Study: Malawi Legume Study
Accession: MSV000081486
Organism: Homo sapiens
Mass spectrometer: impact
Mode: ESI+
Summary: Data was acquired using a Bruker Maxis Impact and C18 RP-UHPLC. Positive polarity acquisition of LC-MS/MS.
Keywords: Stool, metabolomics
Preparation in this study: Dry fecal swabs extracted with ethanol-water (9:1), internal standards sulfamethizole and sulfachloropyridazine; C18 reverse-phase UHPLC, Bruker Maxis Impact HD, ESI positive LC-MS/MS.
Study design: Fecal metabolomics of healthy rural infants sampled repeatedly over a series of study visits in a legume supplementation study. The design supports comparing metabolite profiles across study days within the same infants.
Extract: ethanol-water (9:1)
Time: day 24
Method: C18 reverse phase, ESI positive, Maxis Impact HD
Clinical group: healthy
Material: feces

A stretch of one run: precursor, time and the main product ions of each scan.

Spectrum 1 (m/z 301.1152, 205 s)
255.1125 (100), 301.1169 (51), 256.1180 (35), 227.1171 (15), 196.0723 (13), 242.1044 (12), 283.1045 (12), 240.0912 (12), 199.1173 (10), 263.2424 (10)

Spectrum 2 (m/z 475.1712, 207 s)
299.1384 (100), 300.1417 (28), 239.1175 (20), 211.1220 (17), 170.0929 (13), 301.0874 (11), 211.1499 (10), 271.1390 (10), 473.0180 (10), 224.9484 (9)

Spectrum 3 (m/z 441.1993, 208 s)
177.0561 (100), 265.1527 (51), 145.0270 (42), 178.0584 (32), 423.1932 (18), 268.9383 (13), 81.0339 (12), 261.9652 (11), 323.0768 (11), 244.0128 (11)

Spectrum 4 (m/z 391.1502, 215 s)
389.2513 (100), 374.1244 (37), 391.1451 (23), 284.0913 (22), 256.0975 (18), 309.0370 (9), 148.0719 (9), 301.1153 (8), 200.1073 (6), 388.7505 (6)

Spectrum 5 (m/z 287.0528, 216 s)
287.0549 (100), 153.0184 (7), 85.0286 (7), 255.0933 (5), 229.1457 (4), 194.9653 (3), 151.0053 (3), 244.0521 (3), 265.9820 (3), 102.0576 (3)

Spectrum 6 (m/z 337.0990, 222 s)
337.1027 (100), 335.1848 (16), 287.9270 (8), 119.0169 (7), 290.9692 (7), 214.8831 (7), 212.8736 (7), 293.1053 (6), 331.6848 (6), 306.9821 (6)

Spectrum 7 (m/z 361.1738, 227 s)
297.1224 (100), 255.1125 (55), 361.1745 (53), 315.1356 (40), 343.1672 (16), 285.1202 (14), 256.1128 (12), 141.0904 (11), 243.1092 (11), 212.0966 (10)

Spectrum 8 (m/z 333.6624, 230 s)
333.6626 (100), 324.6565 (65), 149.0630 (25), 325.1614 (17), 210.0256 (15), 316.1148 (14), 225.1678 (12), 196.9537 (10), 244.1222 (10), 264.9507 (10)

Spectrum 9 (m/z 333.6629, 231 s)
333.6633 (100), 324.6569 (30), 325.1599 (19), 253.1343 (16), 244.1322 (12), 326.1475 (8), 326.6718 (8), 267.0939 (8), 149.0537 (7), 286.1380 (7)

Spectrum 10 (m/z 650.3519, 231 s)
650.3526 (100), 575.3181 (10), 488.2995 (10), 183.1498 (9), 434.1364 (8), 605.1428 (7), 338.0943 (7), 494.6562 (6), 439.8621 (6), 210.0457 (6)

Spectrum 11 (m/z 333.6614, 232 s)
333.6625 (100), 324.6611 (23), 325.1587 (18), 308.1547 (12), 231.1218 (11), 177.0074 (11), 327.0421 (11), 121.0988 (10), 185.1333 (10), 190.0098 (10)

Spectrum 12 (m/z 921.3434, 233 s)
583.2620 (100), 921.3484 (81), 297.1228 (73), 584.2595 (44), 298.1276 (19), 759.2933 (14), 299.1327 (13), 745.3035 (8), 747.3279 (7), 140.0685 (7)

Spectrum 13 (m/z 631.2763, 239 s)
464.1827 (100), 465.1823 (34), 299.1382 (32), 599.2484 (27), 476.1796 (21), 407.0166 (18), 407.1458 (17), 436.1932 (12), 313.1556 (12), 508.2040 (12)

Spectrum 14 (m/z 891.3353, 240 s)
891.3281 (100), 583.2598 (97), 297.1225 (59), 584.2589 (43), 759.3124 (16), 715.2982 (15), 585.2637 (13), 569.3078 (11), 760.2864 (11), 146.1201 (10)

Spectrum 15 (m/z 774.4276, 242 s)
414.2995 (100), 432.3147 (66), 450.3212 (61), 299.1404 (31), 451.3252 (24), 433.3079 (18), 475.1687 (17), 415.3044 (16), 339.2625 (12), 300.1387 (11)

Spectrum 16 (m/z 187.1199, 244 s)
187.1181 (100), 128.9521 (8), 123.0839 (7), 145.9524 (6), 164.0117 (6), 163.9417 (5), 173.0622 (5), 170.1271 (4)

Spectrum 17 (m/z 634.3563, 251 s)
634.3610 (100), 615.2483 (12), 510.6552 (8), 616.2472 (8), 321.1416 (7), 383.1558 (6), 411.1779 (6), 454.2854 (6), 539.2578 (6), 509.7271 (6)

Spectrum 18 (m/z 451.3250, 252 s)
414.3005 (100), 432.3119 (39), 415.2990 (33), 201.1637 (18), 211.1498 (13), 320.1184 (12), 216.1808 (11), 133.1030 (10), 433.3200 (10), 321.2578 (10)

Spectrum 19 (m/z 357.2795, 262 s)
357.2827 (100), 195.1366 (22), 339.2466 (17), 161.1309 (15), 327.2018 (14), 249.1879 (12), 221.1499 (11), 355.0645 (11), 275.2011 (10), 257.2238 (10)

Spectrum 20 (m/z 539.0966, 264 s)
539.0974 (100), 401.1003 (24), 403.0543 (15), 404.0529 (12), 403.0810 (11), 522.3272 (11), 117.0588 (10), 377.0592 (10), 81.0753 (10), 358.9030 (10)

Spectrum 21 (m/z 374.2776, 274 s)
355.2633 (100), 356.2677 (29), 239.1801 (10), 245.1525 (8), 374.2766 (8), 357.2749 (7), 213.1630 (6), 159.1173 (6), 254.2039 (6), 227.1779 (5)

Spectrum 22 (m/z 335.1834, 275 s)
335.1852 (100), 331.2221 (17), 213.1545 (14), 333.1762 (14), 301.0572 (12), 318.9780 (12), 95.0776 (11), 326.1979 (11), 301.1324 (11), 227.1246 (11)

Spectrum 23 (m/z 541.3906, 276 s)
539.1035 (100), 117.0898 (36), 441.3383 (14), 162.1155 (12), 493.2426 (12), 441.7235 (11), 233.1735 (11), 363.6953 (10), 237.0907 (10), 458.0016 (10)

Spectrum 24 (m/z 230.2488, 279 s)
230.2497 (100), 146.0443 (14), 219.1552 (12), 175.0466 (11), 172.0841 (10), 220.9151 (10), 81.0709 (9), 143.1422 (9), 198.0276 (9), 212.2356 (8)

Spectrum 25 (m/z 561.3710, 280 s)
384.3400 (100), 327.8540 (84), 162.1317 (76), 385.3421 (72), 502.3675 (72), 397.7234 (70), 403.1205 (68), 125.0241 (66), 406.0511 (66), 302.6756 (64)

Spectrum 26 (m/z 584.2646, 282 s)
297.1245 (100), 584.2588 (48), 299.1358 (14), 298.1278 (13), 209.1063 (8), 450.2094 (7), 269.1262 (7), 237.0987 (6), 346.0171 (5), 582.3461 (5)

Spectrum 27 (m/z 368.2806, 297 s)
368.2821 (100), 85.0268 (32), 309.2130 (14), 287.0424 (8), 321.2139 (7), 163.1459 (7), 288.0639 (7), 189.1678 (7), 311.2711 (7), 177.0902 (6)

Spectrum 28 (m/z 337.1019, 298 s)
259.1720 (100), 296.1606 (73), 216.8637 (67), 238.9739 (65), 249.9348 (65), 335.2040 (65), 152.9989 (63), 202.1069 (63), 105.0018 (59), 176.9320 (55)

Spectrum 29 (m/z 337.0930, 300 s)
335.2158 (100), 79.0362 (43), 329.1809 (37), 274.9154 (32), 279.1581 (31), 117.0746 (27), 284.0183 (27), 205.1179 (26), 245.1093 (26), 294.7639 (26)

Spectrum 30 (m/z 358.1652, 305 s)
358.1674 (100), 356.2761 (8), 156.0331 (6), 192.0255 (6), 177.0098 (5), 159.0000 (5), 147.0345 (5), 342.1999 (5), 85.0264 (5), 130.9992 (5)
